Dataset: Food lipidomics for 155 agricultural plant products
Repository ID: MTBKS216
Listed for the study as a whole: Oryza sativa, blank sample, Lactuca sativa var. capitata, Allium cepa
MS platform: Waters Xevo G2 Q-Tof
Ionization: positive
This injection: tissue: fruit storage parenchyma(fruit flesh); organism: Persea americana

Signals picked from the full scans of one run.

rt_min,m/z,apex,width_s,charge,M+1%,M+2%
4.67,675.5638,1.6e3,13,-,-,-
4.67,688.5579,1.4e3,14,1,51,-
4.67,639.5366,1.2e3,14,-,-,-
4.67,323.2858,7.8e2,15,-,-,-
4.67,171.1502,7.5e2,42,-,-,-
4.67,113.0615,6.4e2,12,-,-,-
4.67,816.6361,4.9e2,16,-,-,-
4.71,652.5527,2.2e3,14,-,-,-
4.71,620.5173,1.5e3,10,-,-,-
4.71,674.5815,1.5e3,11,-,-,-
4.71,392.2914,1.2e3,29,-,-,-
4.71,680.5313,1.1e3,10,-,-,-
4.71,656.5311,8.2e2,10,-,-,-
4.71,333.2417,7.8e2,12,-,-,-
4.71,734.5930,6.9e2,16,-,-,-
4.71,707.5899,5.5e2,12,-,-,-
4.71,129.1050,4.9e2,19,-,-,-
4.71,428.3746,4.1e2,9,-,-,-
4.71,625.5291,4.0e2,12,-,-,-
4.74,319.2619,2.5e3,28,1,26,-
4.74,228.1955,1.6e3,41,-,-,-
4.74,149.0240,1.4e3,10,-,-,-
4.74,715.5804,8.7e2,16,-,-,-
4.74,708.5780,8.6e2,20,-,-,-
4.74,717.5894,8.2e2,14,-,-,-
4.74,657.5460,6.3e2,10,-,-,-
4.74,679.5425,5.9e2,21,-,-,-
4.74,601.5278,5.7e2,13,-,-,-
4.76,616.5311,2.3e3,8,-,-,-
4.76,690.5119,1.6e3,33,-,-,-
4.76,295.2610,9.2e2,32,-,-,-
4.76,714.5486,9.2e2,24,-,-,-
4.76,757.6031,8.3e2,9,-,-,-
4.76,680.5543,6.2e2,23,-,-,-
4.78,537.5345,3.9e3,7,-,-,-
4.78,724.6079,1.6e3,11,1,62,-
4.78,664.5402,1.1e3,15,-,-,-
4.78,691.5006,5.2e2,10,-,-,-
4.78,205.1943,4.7e2,13,-,-,-
4.82,678.5717,2.6e3,7,-,-,-
4.82,301.2534,2.6e3,33,1,26,-
4.82,692.5862,2.5e3,19,1,45,-
4.82,612.5393,2.2e3,10,-,-,-
4.82,664.5563,1.5e3,19,-,-,-
4.82,652.5806,1.2e3,7,-,-,-
4.82,756.5856,6.6e2,13,-,-,-
4.82,988.7191,4.8e2,31,-,-,-
4.82,219.2097,3.5e2,19,-,-,-
4.85,621.5456,4.2e3,12,-,-,-
4.85,717.6039,2.3e3,8,-,-,-
4.85,730.5588,1.8e3,11,-,-,-
4.85,682.5376,1.0e3,15,1,65,-
4.88,814.6337,3.6e3,8,1,29,-
4.88,690.5655,3.2e3,16,-,-,-
4.88,716.5511,1.5e3,20,-,-,-
4.88,731.5720,1.1e3,21,-,-,-
4.88,430.3774,7.7e2,19,-,-,-
4.88,578.5148,5.2e2,10,-,-,-
4.92,149.9312,1.7e3,65,-,-,-
4.92,705.5654,8.0e2,14,-,-,-
4.92,416.3634,4.3e2,12,-,-,-
4.95,599.5002,3.3e3,6,1,38,-
4.95,704.5798,3.0e3,8,-,-,-
4.95,619.5434,2.8e3,10,-,-,-
4.95,725.4124,2.0e3,8,-,-,-
4.95,605.5297,7.6e2,10,-,-,-
4.95,760.6379,7.5e2,29,-,-,-
4.95,603.5289,7.0e2,8,-,-,-
4.95,706.5773,6.7e2,16,-,-,-
4.95,559.5024,6.5e2,14,-,-,-
4.99,323.2937,3.7e3,8,-,-,-
4.99,604.5234,1.1e3,16,-,-,-
4.99,746.5792,9.9e2,14,-,-,-
4.99,619.5185,7.8e2,14,-,-,-
4.99,342.3054,7.1e2,14,-,-,-
4.99,305.2867,4.9e2,14,-,-,-
4.99,111.0937,3.1e2,24,-,-,-
5.02,610.1790,2.0e3,8,-,-,-
5.02,779.6239,1.6e3,6,-,-,-
5.02,341.3114,1.6e3,14,-,-,-
5.02,659.5656,8.9e2,10,-,-,-
5.02,277.2539,8.7e2,20,-,-,-
5.02,305.2793,5.1e2,38,-,-,-
5.05,419.3177,3.5e3,12,-,-,-
5.05,758.5852,3.1e3,14,-,-,-
5.05,716.5232,1.8e3,42,-,-,-
5.05,844.6021,1.7e3,12,-,-,-
5.05,655.5670,1.2e3,8,-,-,-
5.05,319.2654,5.5e2,18,-,-,-
5.05,444.4066,3.9e2,32,-,-,-
5.05,251.1849,3.3e2,12,-,-,-
5.05,371.0955,3.2e2,14,-,-,-
5.08,703.5899,1.5e3,12,-,-,-
5.08,694.6108,1.3e3,10,-,-,-
5.08,297.2737,9.9e2,14,-,-,-
5.12,732.5742,3.5e3,10,-,-,-
5.12,301.2485,1.1e3,14,-,-,-
5.12,695.6063,1.1e3,12,-,-,-
5.12,716.5149,1.1e3,28,-,-,-
5.12,714.5066,7.2e2,14,-,-,-
5.12,735.5903,7.0e2,12,-,-,-
5.12,309.2326,6.2e2,14,-,-,-
5.12,719.5924,5.0e2,12,-,-,-
5.12,668.5959,3.9e2,14,-,-,-
5.15,610.2698,2.2e3,8,-,-,-
5.15,696.5655,1.2e3,8,-,-,-
5.15,682.5812,1.0e3,16,-,-,-
5.15,695.5945,9.1e2,16,-,-,-
5.15,400.3477,4.5e2,16,-,-,-
5.19,263.2367,3.2e3,10,-,-,-
5.19,614.5602,2.3e3,10,-,-,-
5.19,936.7488,7.4e2,10,-,-,-
5.22,763.6267,5.3e2,16,-,-,-
5.22,738.6273,4.5e2,10,-,-,-
5.25,706.6010,2.3e3,14,-,-,-
5.25,707.5940,1.6e3,14,-,-,-
5.29,792.6417,2.0e3,12,-,-,-
5.29,692.5121,7.0e2,14,-,-,-
5.32,846.6161,1.6e3,14,-,-,-
5.32,170.1283,1.6e3,19,-,-,-
5.32,787.6075,1.0e3,14,-,-,-
5.32,690.4984,9.7e2,50,-,-,-
5.32,171.1485,7.0e2,18,-,-,-
5.32,659.5091,5.8e2,14,-,-,-
5.36,871.5678,2.6e3,8,-,-,-
5.36,114.0919,1.5e3,12,-,-,-
5.36,720.5732,1.2e3,16,-,-,-
5.36,788.5970,4.2e2,12,-,-,-
5.39,698.6230,2.8e3,8,-,-,-
5.39,399.3508,9.1e2,23,-,-,-
5.39,341.3026,5.9e2,10,-,-,-
5.42,665.5770,2.6e3,12,-,-,-
5.42,392.2888,1.6e3,16,-,-,-
5.42,774.6018,1.0e3,8,-,-,-
5.49,872.6335,3.9e3,10,1,38,-
5.49,371.3135,8.0e2,16,-,-,-
5.49,807.6658,6.8e2,14,-,-,-
5.49,111.0913,4.8e2,18,-,-,-
5.52,657.4964,6.3e2,12,-,-,-
5.52,801.6532,5.5e2,14,-,-,-
5.56,828.6802,1.6e3,8,-,-,-
5.56,738.6268,9.8e2,10,-,-,-
5.56,768.6582,7.2e2,12,-,-,-
5.56,627.3225,4.9e2,12,-,-,-
5.56,724.6141,4.6e2,14,-,-,-
5.56,717.5152,4.5e2,16,-,-,-
5.60,729.4442,3.4e3,8,-,-,-
5.60,727.4448,2.9e3,10,-,-,-
5.60,645.5234,9.2e2,10,-,-,-
5.60,712.6152,5.4e2,18,-,-,-
5.60,637.5711,4.4e2,14,-,-,-
5.63,708.6118,2.8e3,10,-,-,-
5.63,754.6534,1.7e3,11,-,-,-
5.63,1094.7903,1.7e3,13,-,-,-
5.63,427.3674,6.3e2,14,-,-,-
5.66,1095.8089,1.6e3,11,-,-,-
5.66,1014.7452,6.9e2,11,-,-,-
5.66,384.3430,3.2e2,18,-,-,-
5.70,707.6000,2.6e3,7,-,-,-
5.70,764.6399,1.8e3,9,-,-,-
5.70,795.6523,1.7e3,5,-,-,-
5.70,121.1233,1.2e3,78,-,-,-
5.70,118.0876,1.1e3,19,-,-,-
5.70,1040.7584,9.2e2,8,-,-,-
5.70,1041.7772,7.5e2,8,-,-,-
5.70,716.5060,6.1e2,10,-,-,-
5.73,734.5955,1.8e3,14,-,-,-
5.73,762.6253,1.4e3,13,-,-,-
5.73,808.6568,1.2e3,12,-,-,-
5.75,790.6494,1.1e3,8,-,-,-
5.75,1070.8084,8.2e2,6,-,-,-
5.75,903.7362,5.9e2,7,-,-,-
5.75,1078.7879,5.6e2,8,-,-,-
5.75,886.6725,5.2e2,6,-,-,-
5.78,875.6523,1.5e3,7,-,-,-
5.78,1058.7790,7.2e2,5,-,-,-
5.78,854.7054,5.4e2,9,-,-,-
5.79,855.6671,1.3e3,7,-,-,-
5.79,706.6209,4.2e2,2,-,-,-
5.79,694.6094,4.1e2,3,-,-,-
5.80,1120.8051,2.8e3,8,1,81,-
5.80,841.6983,1.4e3,4,-,-,-
5.80,303.2685,6.4e2,16,-,-,-
5.80,991.7427,4.5e2,3,-,-,-
5.80,309.2301,4.4e2,2,-,-,-
5.80,717.5368,3.7e2,11,-,-,-
5.80,842.7032,2.3e3,5,1,37,-
5.80,392.2860,1.6e3,34,-,-,-
5.80,760.5735,8.4e2,1,-,-,-
5.80,784.5790,7.8e2,2,-,-,-
5.80,653.5885,5.0e2,3,-,-,-
5.80,924.7893,3.9e2,4,-,-,-
5.80,905.7476,3.7e2,6,-,-,-
5.80,896.6196,3.3e2,11,-,-,-
5.80,976.7455,3.2e2,6,-,-,-
5.81,874.6555,2.1e3,9,-,-,-
5.81,683.6346,1.8e3,4,-,-,-
5.81,680.5852,1.4e3,2,-,-,-
5.81,129.1034,1.3e3,43,-,-,-
5.81,862.6731,8.9e2,4,-,-,-
